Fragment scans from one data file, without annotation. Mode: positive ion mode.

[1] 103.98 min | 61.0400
45.0535:999; 43.0296:697; 44.0132:572

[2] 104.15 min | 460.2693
46.0656:999; 119.0843:390; 415.2058:129; 137.9758:90; 100.1104:78;
383.8688:77; 191.1075:68; 200.9560:58; 81.0688:52; 279.8217:46

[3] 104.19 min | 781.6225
781.6277:999; 184.0716:256; 118.1203:96; 585.5156:54; 478.3203:53;
723.4873:42; 146.9792:39; 104.1053:38; 185.0706:36; 198.2352:27

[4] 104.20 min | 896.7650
100.1122:999; 101.1150:64; 828.5515:53; 321.2347:40; 602.5175:39;
283.0100:36; 769.1750:32; 197.0777:31

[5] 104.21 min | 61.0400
44.0136:999; 43.0292:326; 45.0578:250

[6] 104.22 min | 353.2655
353.2611:999; 308.2677:764; 72.0807:728; 71.0843:576; 99.0419:527;
64.9776:439; 135.0825:271; 193.1562:268; 117.9578:224; 291.1559:206

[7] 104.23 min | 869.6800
74.0977:999; 100.1128:733; 592.4394:397; 579.5237:389; 107.0869:349;
613.4726:336; 123.0799:288; 862.5311:262; 626.5189:243; 226.9535:214

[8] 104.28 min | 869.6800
75.0936:999; 74.0968:966; 232.0612:934; 131.0843:821; 226.9523:818;
299.1413:717; 304.1326:678; 748.8937:419; 584.8355:404; 275.1967:343

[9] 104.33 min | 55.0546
54.9385:999; 55.0092:612; 53.9395:388; 54.0336:64; 54.9608:55;
55.0398:40

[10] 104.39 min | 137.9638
49.9459:999; 121.0865:869; 64.9766:432; 46.8020:341

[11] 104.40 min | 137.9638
121.0868:999; 96.8941:461; 80.0505:284; 110.0574:283; 65.0383:226;
64.9773:144; 65.0498:58

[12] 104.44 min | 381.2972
381.2993:999; 45.0342:344; 134.9993:316; 90.9771:294; 193.0836:192;
251.1275:187; 225.1447:186; 121.0655:183; 111.0247:167; 60.0806:138

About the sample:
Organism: Homo sapiens
Mass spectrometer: 6545 Q-TOF LC/MS
Study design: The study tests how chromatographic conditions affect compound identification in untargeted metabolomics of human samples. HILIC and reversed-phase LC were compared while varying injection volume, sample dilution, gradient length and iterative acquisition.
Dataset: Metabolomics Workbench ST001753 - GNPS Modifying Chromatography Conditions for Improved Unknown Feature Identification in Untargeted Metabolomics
